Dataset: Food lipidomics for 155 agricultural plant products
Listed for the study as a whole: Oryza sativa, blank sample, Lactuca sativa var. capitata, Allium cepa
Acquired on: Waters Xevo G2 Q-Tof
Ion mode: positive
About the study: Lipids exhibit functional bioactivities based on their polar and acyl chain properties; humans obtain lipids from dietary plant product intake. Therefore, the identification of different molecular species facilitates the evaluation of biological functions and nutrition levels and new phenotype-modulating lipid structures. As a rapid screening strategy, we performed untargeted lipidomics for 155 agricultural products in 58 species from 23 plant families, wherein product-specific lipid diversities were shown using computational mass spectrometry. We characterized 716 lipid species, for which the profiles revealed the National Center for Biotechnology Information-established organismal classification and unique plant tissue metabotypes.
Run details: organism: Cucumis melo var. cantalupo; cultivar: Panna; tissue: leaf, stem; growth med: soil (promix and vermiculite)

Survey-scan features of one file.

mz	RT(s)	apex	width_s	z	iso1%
1000.969	540	5.1e2	4	-	-
946.837	540	4.3e2	2	-	-
944.854	540	1.3e3	7	-	-
734.676	540	1.2e3	3	-	-
812.794	540	6.4e2	5	-	-
397.381	541	1.3e3	5	1	33
712.491	541	1.0e3	9	-	-
747.679	541	6.8e2	2	-	-
125.104	541	5.1e2	3	-	-
281.239	541	3.3e2	2	-	-
710.472	541	1.1e3	2	1	33
706.638	541	8.7e2	2	-	-
839.805	541	8.0e2	4	-	-
905.820	541	6.5e2	1	1	53
840.756	541	4.4e2	1	-	-
691.507	541	4.2e2	7	-	-
537.438	541	1.0e3	3	-	-
694.640	541	9.2e2	4	-	-
188.954	541	7.0e2	2	-	-
824.765	541	6.6e2	2	-	-
695.462	541	5.3e2	8	-	-
994.885	541	4.9e2	1	-	-
716.522	541	4.4e2	4	-	-
994.845	541	3.6e2	2	-	-
395.368	541	1.4e3	8	-	-
953.821	541	1.3e3	3	1	33
838.767	541	1.1e3	2	-	-
791.729	541	5.7e2	2	-	-
142.123	541	4.9e2	5	-	-
149.024	542	9.2e2	18	-	-
714.513	542	7.9e2	4	-	-
865.808	542	7.0e2	3	-	-
167.034	542	5.9e2	2	-	-
930.848	542	5.6e2	2	-	-
889.536	542	4.5e2	6	-	-
665.629	542	4.5e2	3	-	-
999.966	542	1.4e3	11	-	-
893.539	542	9.2e2	4	-	-
676.616	542	8.2e2	3	-	-
562.536	542	5.1e2	3	-	-
